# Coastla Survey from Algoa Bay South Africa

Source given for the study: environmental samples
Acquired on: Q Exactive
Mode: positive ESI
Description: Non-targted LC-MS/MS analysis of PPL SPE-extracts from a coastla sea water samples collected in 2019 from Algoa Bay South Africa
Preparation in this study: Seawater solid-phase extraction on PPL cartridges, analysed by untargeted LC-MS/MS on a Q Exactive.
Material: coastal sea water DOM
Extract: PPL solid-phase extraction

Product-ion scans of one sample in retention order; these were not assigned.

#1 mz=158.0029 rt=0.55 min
78.9975 <27>
97.0079 <54>
106.9921 <100>
111.9684 <8>
125.0025 <92>
158.0025 <3>

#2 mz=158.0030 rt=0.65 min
78.9977 <22>
97.0081 <59>
106.9923 <91>
125.0027 <100>
130.0081 <2>
158.0028 <3>

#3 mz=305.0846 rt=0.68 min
83.0496 <6>
111.0444 <5>
119.0858 <6>
121.1012 <8>
128.0280 <6>
135.0799 <5>
140.1065 <6>
142.1220 <6>
157.1013 <6>
161.0960 <7>
171.1169 <6>
173.0961 <6>
175.1115 <7>
185.0958 <6>
185.1330 <7>
199.1120 <8>
213.1270 <6>
217.1216 <7>
227.1064 <5>
231.1014 <5>
241.1583 <5>
245.1161 <11>
259.1329 <5>
259.1686 <10>
269.1543 <7>
287.1271 <11>
287.1636 <12>
305.0838 <100>

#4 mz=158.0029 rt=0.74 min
78.9976 <19>
97.0080 <55>
106.9922 <84>
111.9687 <2>
125.0026 <100>
130.0078 <2>
158.0027 <3>

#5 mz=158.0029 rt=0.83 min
78.9977 <21>
97.0080 <57>
106.9923 <86>
111.9688 <3>
125.0027 <100>
158.0029 <3>

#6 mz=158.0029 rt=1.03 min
78.9976 <20>
84.0813 <3>
97.0081 <58>
98.0604 <3>
98.0970 <2>
106.9923 <88>
111.9687 <3>
125.0027 <100>
140.1181 <2>
158.0021 <3>

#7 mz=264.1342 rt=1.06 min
83.0496 <3>
85.0290 <4>
86.0606 <2>
104.0708 <6>
111.0446 <6>
128.0707 <3>
129.0548 <4>
140.0707 <3>
186.1025 <3>
196.0963 <2>
214.1072 <4>
232.1077 <100>
240.9095 <2>
246.1134 <2>
264.1331 <99>

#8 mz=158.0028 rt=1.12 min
78.9976 <20>
97.0080 <58>
98.0605 <4>
98.0971 <2>
99.0446 <2>
106.9922 <82>
111.9686 <4>
112.0759 <2>
125.0026 <100>
158.0031 <2>

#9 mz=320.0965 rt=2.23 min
80.9483 <2>
88.0763 <2>
110.0211 <2>
112.0744 <1>
150.0544 <1>
176.1504 <1>
177.0379 <5>
233.0642 <15>
274.0889 <3>
274.1516 <1>
302.1771 <2>
303.1600 <2>
320.0954 <100>

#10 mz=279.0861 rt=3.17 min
80.9485 <15>
111.0444 <36>
119.0859 <5>
123.0806 <4>
139.0756 <4>
149.0596 <5>
159.0806 <6>
159.1167 <4>
161.0960 <4>
163.0756 <8>
173.0961 <5>
187.1118 <5>
191.0698 <17>
193.0495 <6>
195.0655 <4>
201.1284 <5>
215.1070 <4>
215.1435 <4>
219.0655 <58>
219.1380 <5>
221.0444 <22>
233.0808 <6>
247.1082 <5>
261.0763 <17>
261.1059 <9>
261.1240 <9>
261.1526 <6>
279.0886 <100>

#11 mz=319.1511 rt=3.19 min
81.0708 <2>
83.0497 <2>
107.0859 <3>
111.0557 <3>
119.0860 <2>
132.0451 <4>
157.0991 <3>
159.1169 <2>
169.1018 <2>
171.1172 <2>
185.0973 <2>
199.1115 <2>
213.1273 <4>
231.0762 <10>
233.1397 <7>
241.1209 <2>
259.1176 <18>
273.1504 <3>
273.1872 <2>
277.1293 <100>
284.1150 <7>
287.1614 <3>
301.1129 <3>
301.1443 <7>
301.1812 <5>
301.2130 <2>
302.1244 <59>
319.1544 <70>

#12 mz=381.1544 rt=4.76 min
109.0650 <17>
119.0858 <12>
123.0805 <15>
135.0804 <15>
145.1010 <12>
147.0805 <13>
157.1008 <13>
161.0959 <15>
175.0749 <12>
183.1164 <12>
187.1117 <13>
211.1112 <13>
239.1067 <12>
253.1219 <12>
257.1177 <17>
271.1332 <12>
285.1140 <13>
299.1278 <21>
299.1634 <17>
317.1732 <14>
319.1527 <12>
345.1338 <26>
346.1323 <17>
346.1700 <15>
363.1418 <37>
363.1830 <22>
364.1432 <35>
381.1523 <100>

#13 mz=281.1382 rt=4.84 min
93.0704 <13>
107.0860 <14>
119.0858 <18>
123.0804 <18>
131.0857 <15>
133.1011 <21>
135.0803 <16>
145.1010 <13>
147.0810 <17>
147.1166 <17>
157.1006 <19>
161.0963 <21>
171.1167 <15>
175.0754 <13>
175.1119 <31>
179.1069 <14>
189.0916 <14>
189.1277 <18>
199.1117 <18>
203.0705 <16>
203.1067 <42>
217.1223 <41>
221.0813 <14>
221.1161 <31>
235.1317 <26>
245.1169 <37>
263.1276 <53>
281.1349 <100>

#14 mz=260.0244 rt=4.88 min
86.0969 <2>
87.1005 <1>
107.0858 <1>
119.0862 <1>
128.0159 <1>
147.0807 <1>
151.0756 <1>
151.1113 <1>
154.0132 <1>
156.0110 <2>
165.0916 <1>
179.1069 <2>
183.1012 <2>
185.0837 <3>
191.9871 <3>
200.0282 <2>
200.1069 <3>
211.0962 <2>
213.1130 <1>
214.0867 <1>
219.0996 <3>
225.1115 <4>
225.1470 <1>
228.1016 <37>
242.0934 <2>
242.1173 <2>
243.1226 <2>
260.0246 <100>

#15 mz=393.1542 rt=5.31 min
97.0654 <7>
109.0651 <8>
123.0809 <8>
133.1012 <7>
145.1012 <8>
147.0805 <8>
151.0757 <8>
161.0965 <9>
173.0963 <8>
199.1122 <8>
213.1276 <8>
215.1064 <9>
241.1235 <11>
255.1372 <9>
269.1177 <8>
283.1328 <9>
287.1287 <7>
315.1237 <9>
315.1587 <10>
329.1392 <13>
329.1748 <10>
347.1494 <11>
357.1331 <10>
357.1721 <14>
361.1317 <10>
375.1395 <21>
375.1864 <17>
393.1526 <100>

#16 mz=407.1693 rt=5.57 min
93.0703 <7>
95.0861 <8>
107.0860 <8>
123.0808 <11>
149.0960 <7>
157.1014 <7>
167.0702 <11>
199.1114 <8>
215.1075 <8>
223.0600 <7>
227.1059 <8>
241.1232 <9>
255.1381 <8>
269.1531 <7>
281.1536 <8>
283.1328 <9>
297.1492 <9>
325.1425 <8>
325.1800 <8>
343.1546 <12>
361.1667 <13>
371.1481 <7>
371.1856 <9>
375.1440 <10>
389.1560 <18>
389.1975 <11>
390.1588 <8>
407.1681 <100>

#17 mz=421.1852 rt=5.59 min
105.0704 <8>
107.0861 <10>
109.0652 <9>
123.0809 <8>
135.0810 <8>
137.0598 <8>
137.0961 <8>
151.0753 <12>
165.0916 <8>
197.1321 <8>
199.1127 <8>
227.1072 <10>
239.1072 <8>
241.1221 <9>
253.1223 <8>
269.1554 <8>
297.1489 <10>
315.1590 <8>
329.1745 <8>
339.1585 <13>
357.1695 <11>
375.1798 <10>
385.1645 <12>
386.1650 <8>
403.1366 <14>
403.1788 <25>
404.1725 <8>
421.1898 <100>

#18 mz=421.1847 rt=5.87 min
95.0862 <11>
119.0858 <15>
133.1014 <13>
135.0807 <15>
145.1013 <13>
159.0804 <12>
161.0963 <14>
175.1112 <14>
183.1170 <12>
187.1118 <12>
211.1114 <12>
225.1271 <11>
237.1274 <12>
269.1177 <12>
269.1538 <11>
283.1328 <13>
297.1494 <13>
315.1588 <14>
325.1435 <14>
329.1757 <12>
339.1590 <12>
357.1696 <18>
358.1682 <11>
385.1648 <19>
403.1347 <14>
403.1789 <33>
404.1759 <18>
421.1892 <100>

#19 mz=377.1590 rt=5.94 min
95.0497 <8>
105.0704 <7>
123.0809 <7>
131.0856 <8>
133.1014 <8>
137.0963 <7>
145.1013 <7>
161.0966 <8>
173.0960 <7>
175.1120 <8>
197.1335 <7>
199.1122 <8>
211.1116 <11>
253.1231 <9>
267.1397 <7>
271.1332 <8>
285.1490 <11>
313.1437 <10>
313.1790 <7>
316.1656 <20>
317.1390 <9>
331.1547 <16>
341.1382 <8>
341.1756 <10>
345.1348 <7>
359.1462 <20>
359.1861 <18>
377.1576 <100>

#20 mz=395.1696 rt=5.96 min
109.0652 <20>
119.0858 <17>
121.1016 <19>
123.0808 <17>
133.1010 <16>
135.0806 <21>
145.1015 <18>
159.0806 <17>
173.0966 <19>
175.1120 <19>
183.1172 <17>
187.1124 <18>
229.1227 <24>
243.1377 <20>
253.1221 <16>
285.1490 <17>
289.1436 <16>
299.1287 <19>
313.1423 <18>
317.1389 <17>
331.1547 <34>
349.1645 <20>
359.1487 <30>
360.1511 <21>
377.1591 <39>
377.1975 <18>
378.1570 <28>
395.1647 <100>

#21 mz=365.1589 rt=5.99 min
109.0652 <10>
119.0859 <11>
133.1013 <12>
171.1171 <13>
173.0965 <10>
175.1118 <12>
199.1118 <12>
203.1071 <11>
213.1264 <11>
227.1067 <14>
231.1381 <11>
241.1227 <10>
245.1179 <10>
259.1322 <15>
269.1176 <12>
273.1485 <10>
283.1331 <13>
283.1699 <10>
301.1437 <19>
301.1797 <10>
305.1389 <12>
319.1533 <15>
329.1383 <12>
329.1753 <14>
333.1330 <13>
347.1488 <32>
347.1861 <18>
365.1579 <100>

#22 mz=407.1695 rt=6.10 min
97.0651 <9>
107.0860 <13>
119.0856 <9>
123.0808 <10>
133.1013 <11>
135.0807 <12>
139.0755 <10>
145.1012 <9>
147.0801 <9>
149.0959 <10>
157.1014 <11>
161.0961 <9>
177.0910 <9>
203.1070 <9>
213.1273 <10>
225.1279 <10>
241.1226 <9>
255.1373 <11>
297.1488 <9>
315.1591 <11>
325.1799 <10>
329.1391 <10>
343.1546 <9>
361.1649 <15>
371.1851 <13>
389.1538 <27>
389.1965 <16>
407.1678 <100>

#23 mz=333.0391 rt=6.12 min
139.0123 <3>
141.0279 <4>
151.0125 <1>
162.9703 <3>
168.0149 <2>
170.0305 <2>
174.9704 <11>
174.9882 <1>
175.9916 <1>
176.9859 <22>
178.0231 <5>
187.1109 <1>
204.9806 <3>
204.9996 <2>
205.0339 <15>
206.0028 <2>
206.9963 <57>
215.9966 <3>
243.0075 <6>
255.1384 <1>
269.1537 <1>
287.1642 <1>
297.1486 <1>
315.1592 <2>
333.0399 <100>

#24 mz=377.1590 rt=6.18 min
107.0860 <8>
109.0653 <8>
119.0860 <8>
135.0807 <8>
145.1013 <7>
157.1012 <8>
171.1168 <7>
173.0966 <7>
211.1121 <7>
225.1279 <7>
229.1229 <7>
267.1374 <7>
271.1331 <8>
281.1532 <7>
285.1489 <9>
299.1290 <12>
299.1651 <7>
313.1433 <16>
313.1801 <11>
317.1393 <9>
331.1544 <10>
331.1922 <8>
341.1393 <8>
341.1765 <10>
345.1346 <8>
359.1461 <21>
359.1899 <12>
377.1575 <100>

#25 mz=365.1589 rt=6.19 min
107.0856 <13>
109.0651 <12>
133.1012 <13>
135.0806 <12>
145.1013 <12>
163.0752 <13>
177.0916 <13>
199.1117 <15>
217.1230 <13>
227.1065 <13>
227.1434 <12>
241.1219 <14>
245.1180 <12>
255.1384 <21>
259.1340 <12>
269.1175 <13>
273.1487 <13>
287.1283 <15>
287.1643 <12>
301.1443 <16>
301.1794 <13>
305.1394 <13>
319.1546 <19>
329.1750 <17>
333.1337 <13>
347.1485 <28>
347.1797 <23>
365.1575 <100>

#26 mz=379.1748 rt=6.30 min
119.0858 <12>
123.0807 <12>
133.1014 <11>
149.0963 <10>
157.1016 <11>
163.0757 <11>
173.0966 <12>
175.1115 <12>
189.0913 <11>
199.1121 <10>
213.1275 <11>
227.1074 <12>
227.1434 <12>
229.1232 <12>
241.1227 <11>
245.1172 <10>
255.1123 <16>
255.1388 <17>
269.1534 <16>
273.1478 <11>
283.1057 <18>
301.1440 <16>
315.1635 <21>
333.1713 <18>
343.1536 <20>
361.1653 <32>
362.1628 <12>
379.1735 <100>

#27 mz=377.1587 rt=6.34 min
107.0859 <9>
109.0651 <12>
119.0856 <8>
123.0806 <8>
133.1011 <7>
135.0805 <8>
159.1168 <7>
189.0914 <8>
211.1117 <8>
225.1272 <9>
229.1220 <9>
239.1431 <7>
243.1387 <10>
253.1223 <8>
271.1330 <10>
271.1686 <8>
285.1480 <7>
299.1279 <11>
299.1642 <7>
313.1433 <13>
313.1785 <8>
331.1533 <12>
341.1378 <8>
341.1755 <12>
345.1341 <10>
359.1468 <23>
359.1841 <15>
377.1570 <100>

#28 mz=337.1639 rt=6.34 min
107.0859 <23>
109.0650 <16>
119.0859 <19>
123.0804 <23>
133.1015 <18>
157.1009 <16>
159.1169 <16>
161.0956 <18>
171.1170 <18>
173.0960 <18>
175.1118 <16>
185.1325 <16>
189.1270 <18>
199.1121 <20>
203.1067 <16>
213.1277 <23>
217.1217 <19>
231.1373 <25>
245.1545 <17>
259.1330 <35>
273.1486 <29>
277.1436 <32>
291.1597 <22>
301.1430 <19>
305.1385 <17>
319.1539 <49>
319.1915 <18>
337.1628 <100>

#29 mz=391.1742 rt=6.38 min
93.0703 <6>
107.0859 <9>
109.0651 <8>
123.0806 <8>
135.0804 <11>
145.1010 <6>
147.0807 <6>
149.0233 <70>
151.0757 <6>
171.1171 <6>
173.0964 <8>
189.0912 <7>
211.1115 <7>
225.1274 <7>
229.1220 <6>
285.1489 <7>
295.1330 <7>
299.1277 <8>
313.1434 <9>
313.1806 <6>
327.1588 <13>
327.1973 <6>
345.1704 <9>
355.1523 <9>
359.1509 <9>
373.1619 <19>
373.2009 <6>
391.1730 <100>

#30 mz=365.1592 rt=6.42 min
109.0653 <17>
119.0859 <14>
133.1011 <13>
135.0804 <13>
147.1165 <13>
157.1015 <14>
161.0962 <13>
173.0963 <12>
177.0911 <13>
189.0910 <15>
199.1122 <17>
213.1271 <14>
217.1225 <16>
227.1066 <15>
255.1379 <15>
259.1329 <20>
273.1488 <18>
287.1635 <16>
301.1434 <18>
301.1802 <21>
305.1398 <13>
319.1533 <22>
329.1384 <13>
329.1748 <18>
333.1327 <14>
347.1483 <28>
347.1859 <34>
365.1571 <100>

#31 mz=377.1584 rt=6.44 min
107.0859 <6>
119.0857 <7>
123.0805 <8>
133.1012 <7>
157.1016 <7>
161.0961 <7>
187.1117 <7>
189.0909 <8>
203.1067 <7>
211.1119 <8>
225.1270 <8>
229.1224 <7>
243.1383 <7>
253.1223 <7>
267.1379 <8>
271.1335 <12>
281.1539 <7>
285.1488 <8>
299.1276 <9>
299.1638 <7>
313.1431 <12>
313.1799 <9>
317.1385 <7>
331.1539 <12>
341.1755 <8>
359.1475 <15>
359.1873 <18>
377.1567 <100>

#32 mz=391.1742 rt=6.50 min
81.0705 <9>
105.0701 <8>
107.0859 <9>
109.0651 <10>
121.1013 <8>
133.1013 <8>
135.0806 <11>
149.0234 <71>
173.0967 <8>
175.1120 <9>
225.1277 <10>
239.1437 <10>
267.1386 <8>
281.1537 <8>
283.1693 <8>
285.1495 <8>
299.1637 <10>
311.1640 <10>
313.1436 <12>
327.1599 <13>
329.1739 <8>
331.1548 <10>
345.1702 <9>
355.1538 <10>
355.1898 <8>
373.1644 <22>
373.2024 <8>
391.1734 <100>

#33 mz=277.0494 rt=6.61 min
117.0576 <10>
145.1010 <2>
154.0230 <11>
155.0308 <6>
157.1004 <4>
161.0964 <3>
171.1170 <3>
175.0758 <3>
175.1117 <4>
185.0955 <2>
189.0914 <3>
189.1278 <4>
189.9993 <3>
191.9967 <90>
199.1122 <5>
203.1066 <4>
203.1426 <2>
213.1270 <3>
217.0853 <2>
217.1214 <8>
219.0076 <100>
231.1007 <3>
231.1376 <6>
245.1155 <3>
259.0956 <3>
259.1322 <7>
259.1684 <3>
277.0482 <14>

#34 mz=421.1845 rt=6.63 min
93.0702 <10>
95.0859 <11>
107.0859 <16>
109.0653 <10>
119.0858 <13>
123.0806 <13>
133.1014 <16>
135.0805 <11>
137.0961 <11>
145.1012 <10>
149.0966 <13>
157.1016 <10>
161.0961 <11>
175.1120 <11>
189.0915 <11>
199.1117 <10>
213.1274 <10>
225.1271 <12>
297.1487 <10>
311.1636 <11>
343.1550 <13>
357.1699 <10>
375.1789 <14>
385.1637 <16>
389.1582 <16>
403.1719 <27>
404.1754 <15>
421.1825 <100>

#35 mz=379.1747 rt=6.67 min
107.0859 <13>
121.1015 <12>
133.1013 <11>
135.0805 <11>
149.0962 <12>
171.1169 <16>
175.0755 <12>
175.1123 <11>
203.1068 <12>
217.1228 <11>
227.1432 <13>
241.1223 <12>
255.1378 <21>
259.1330 <13>
283.1335 <13>
287.1644 <12>
297.1485 <12>
301.1435 <17>
315.1591 <19>
319.1534 <16>
333.1692 <19>
343.1541 <14>
343.1904 <12>
344.1556 <13>
347.1497 <13>
361.1636 <34>
361.2030 <11>
379.1734 <100>

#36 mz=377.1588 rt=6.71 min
107.0859 <9>
119.0857 <10>
123.0805 <10>
147.0807 <8>
149.0963 <10>
157.1017 <8>
161.0961 <10>
171.1173 <8>
173.0963 <7>
189.0911 <9>
215.1072 <8>
225.1275 <8>
227.1068 <7>
229.1228 <9>
239.1436 <8>
271.1339 <12>
271.1693 <8>
281.1531 <8>
285.1484 <8>
299.1286 <11>
299.1648 <13>
313.1442 <10>
313.1804 <12>
331.1531 <11>
341.1751 <10>
359.1471 <19>
359.1858 <17>
377.1571 <100>

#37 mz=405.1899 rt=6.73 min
83.0499 <7>
93.0704 <7>
105.0703 <7>
107.0859 <10>
119.0857 <8>
123.0806 <7>
131.0856 <7>
133.1014 <8>
135.0804 <9>
145.1012 <7>
149.0961 <9>
173.0964 <8>
189.0907 <8>
203.1066 <7>
239.1425 <7>
243.1380 <7>
253.1584 <7>
281.1537 <8>
285.1487 <8>
299.1649 <8>
309.1489 <7>
327.1597 <12>
341.1751 <11>
345.1701 <9>
359.1854 <11>
387.1399 <7>
387.1789 <23>
405.1888 <100>

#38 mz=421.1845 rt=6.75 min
95.0495 <10>
95.0859 <9>
107.0859 <12>
109.0653 <10>
119.0860 <12>
123.0807 <13>
133.1017 <9>
135.0805 <12>
145.1012 <13>
147.0801 <9>
149.0965 <12>
173.0963 <11>
175.1124 <12>
185.0958 <11>
187.1118 <9>
203.1062 <9>
211.1110 <9>
213.1280 <9>
255.1390 <10>
269.1546 <11>
297.1478 <11>
357.1692 <11>
361.1635 <11>
375.1810 <12>
385.1626 <10>
385.2025 <11>
403.1705 <21>
421.1813 <100>

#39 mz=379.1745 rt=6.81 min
107.0861 <13>
109.0654 <14>
119.0860 <14>
121.1016 <12>
123.0809 <14>
135.0806 <13>
145.1013 <13>
159.1171 <12>
161.0965 <12>
171.1169 <13>
173.0967 <12>
241.1227 <14>
255.1377 <19>
269.1533 <13>
273.1495 <12>
283.1328 <14>
287.1650 <14>
301.1439 <24>
315.1593 <14>
319.1544 <16>
333.1694 <18>
343.1535 <13>
343.1900 <14>
344.1572 <12>
347.1480 <12>
361.1638 <32>
361.2019 <16>
379.1720 <100>

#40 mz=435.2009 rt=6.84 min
95.0863 <17>
107.0863 <13>
109.0653 <11>
119.0856 <23>
121.0645 <12>
123.0809 <17>
133.1019 <13>
135.0806 <16>
149.0604 <12>
151.0755 <11>
159.1173 <11>
161.0967 <11>
163.0753 <14>
165.0909 <11>
175.0759 <13>
175.1127 <12>
177.0915 <15>
187.1117 <12>
283.1313 <12>
311.1652 <12>
343.1534 <11>
353.1765 <15>
357.1705 <13>
371.1856 <19>
389.1971 <11>
399.1812 <13>
417.1926 <25>
435.2066 <100>

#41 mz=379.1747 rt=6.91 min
107.0857 <16>
119.0858 <16>
121.0651 <18>
123.0807 <15>
133.1012 <15>
135.0804 <17>
149.0965 <20>
157.1010 <15>
173.0958 <16>
185.0961 <14>
217.1225 <17>
227.1431 <17>
241.1223 <15>
255.1368 <20>
259.1323 <14>
269.1531 <21>
273.1484 <15>
283.1320 <18>
301.1435 <24>
315.1590 <25>
319.1532 <18>
329.1391 <18>
333.1656 <24>
343.1538 <16>
343.1904 <19>
361.1634 <33>
361.2025 <16>
379.1726 <100>

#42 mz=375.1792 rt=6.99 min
95.0860 <7>
109.0650 <8>
119.0861 <10>
121.1014 <11>
123.0807 <10>
135.0808 <8>
157.1019 <8>
159.0806 <9>
161.0960 <11>
169.1018 <7>
173.0961 <9>
177.0910 <8>
227.1071 <8>
243.1386 <8>
251.1433 <8>
255.1384 <12>
269.1542 <9>
283.1694 <9>
297.1495 <13>
311.1639 <8>
315.1241 <8>
315.1595 <12>
329.1378 <8>
329.1760 <15>
339.1582 <12>
357.1677 <19>
357.2050 <16>
375.1785 <100>

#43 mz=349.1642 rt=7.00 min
107.0858 <16>
119.0856 <16>
121.1014 <18>
135.0801 <18>
145.1010 <19>
159.1167 <14>
161.0962 <15>
173.0951 <18>
201.1275 <16>
215.1429 <16>
225.1276 <17>
229.1208 <22>
243.1377 <22>
257.1261 <19>
271.1332 <22>
271.1693 <15>
285.1223 <26>
285.1491 <19>
285.1847 <19>
289.1435 <22>
303.1585 <25>
303.1940 <15>
313.1436 <21>
313.1798 <20>
317.1427 <20>
331.1534 <42>
331.1906 <28>
349.1628 <100>

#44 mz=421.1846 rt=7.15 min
93.0702 <16>
95.0860 <18>
97.0651 <11>
105.0707 <11>
107.0859 <17>
109.0650 <16>
119.0857 <12>
121.1012 <15>
123.0807 <12>
133.1014 <13>
135.0805 <14>
145.1009 <11>
147.0803 <12>
149.0963 <11>
151.0750 <12>
159.0807 <13>
161.0965 <12>
175.0756 <11>
177.0904 <11>
213.1272 <13>
297.1486 <11>
343.1548 <12>
357.1684 <14>
357.2061 <13>
375.1789 <12>
403.1729 <17>
403.2115 <15>
421.1796 <100>

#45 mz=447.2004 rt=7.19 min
81.0705 <11>
93.0702 <9>
95.0494 <12>
95.0859 <13>
105.0704 <13>
107.0860 <13>
109.0653 <11>
119.0859 <11>
121.1013 <9>
123.0808 <14>
131.0856 <9>
133.1015 <17>
135.0805 <15>
137.0598 <14>
137.0963 <12>
147.0805 <11>
151.0757 <12>
157.1013 <11>
159.1163 <11>
161.0591 <10>
171.1172 <11>
173.0960 <10>
323.1635 <11>
383.1827 <11>
401.1952 <15>
415.1767 <12>
429.1899 <23>
447.2055 <100>

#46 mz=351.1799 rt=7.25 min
93.0703 <18>
109.0652 <17>
119.0855 <21>
121.1014 <16>
123.0805 <17>
133.1017 <19>
145.1012 <15>
157.1010 <22>
159.1166 <16>
161.0962 <18>
171.1168 <16>
173.0955 <17>
213.1278 <21>
227.1428 <19>
231.1383 <20>
245.1172 <16>
245.1541 <22>
255.1372 <21>
259.1330 <15>
273.1487 <27>
287.1643 <27>
291.1587 <20>
301.1452 <17>
305.1747 <21>
315.1587 <22>
319.1543 <19>
333.1697 <31>
351.1784 <100>

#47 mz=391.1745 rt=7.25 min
95.0860 <8>
105.0702 <8>
107.0858 <9>
119.0859 <10>
123.0806 <8>
133.1018 <7>
135.0805 <9>
145.1016 <8>
149.0234 <74>
157.1014 <9>
159.0809 <7>
161.0962 <9>
189.0914 <9>
211.1121 <8>
215.1070 <9>
225.1269 <7>
243.1385 <10>
299.1641 <10>
313.1430 <12>
313.1795 <8>
331.1553 <10>
345.1696 <9>
355.1533 <8>
355.1909 <12>
359.1490 <10>
373.1636 <22>
373.2023 <17>
391.1723 <100>

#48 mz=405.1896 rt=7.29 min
93.0704 <8>
95.0494 <7>
105.0703 <8>
107.0861 <9>
121.1016 <7>
123.0811 <8>
135.0806 <9>
145.1007 <12>
157.1019 <6>
161.0961 <8>
203.1066 <7>
225.1280 <8>
229.1229 <7>
267.1384 <8>
281.1535 <8>
285.1486 <6>
299.1649 <7>
327.1592 <9>
341.1746 <7>
345.1694 <7>
355.1529 <7>
359.1855 <9>
359.2245 <7>
369.2084 <8>
373.1649 <7>
387.1778 <16>
387.2186 <10>
405.1889 <100>

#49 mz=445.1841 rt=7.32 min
107.0862 <6>
109.0650 <6>
119.0861 <6>
123.0807 <9>
131.0855 <6>
135.0804 <6>
143.0857 <6>
145.1014 <5>
147.0807 <6>
149.0961 <7>
157.1016 <7>
159.0804 <5>
161.0960 <8>
163.0750 <6>
173.0962 <6>
175.1115 <7>
179.1055 <5>
189.0910 <5>
197.1331 <6>
203.1073 <7>
217.1230 <5>
229.1209 <6>
279.1378 <5>
399.1778 <5>
409.2010 <5>
427.1669 <6>
427.2134 <12>
445.1805 <100>

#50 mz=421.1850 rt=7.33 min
95.0860 <14>
105.0703 <13>
107.0860 <13>
109.1016 <11>
119.0859 <13>
121.1018 <13>
125.0602 <11>
133.1014 <14>
145.1013 <14>
147.0807 <11>
149.0966 <12>
159.1171 <13>
173.0968 <13>
189.0912 <13>
191.1070 <12>
203.1075 <12>
217.1230 <12>
297.1855 <11>
325.1807 <15>
343.1538 <12>
343.1919 <11>
357.1697 <13>
371.1473 <12>
375.1794 <15>
403.1742 <17>
403.2148 <13>
404.1778 <12>
421.1811 <100>

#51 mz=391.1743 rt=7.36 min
81.0704 <9>
107.0860 <10>
119.0859 <11>
123.0807 <11>
135.0806 <9>
145.1015 <8>
149.0234 <90>
149.0962 <8>
157.1015 <10>
159.1169 <9>
161.0963 <9>
171.1166 <9>
173.0963 <10>
187.1122 <10>
199.1122 <9>
253.1219 <9>
281.1552 <8>
285.1483 <12>
313.1432 <11>
313.1801 <10>
327.1967 <9>
331.1538 <10>
345.1700 <11>
355.1901 <9>
359.1478 <10>
373.1615 <25>
373.2041 <14>
391.1726 <100>
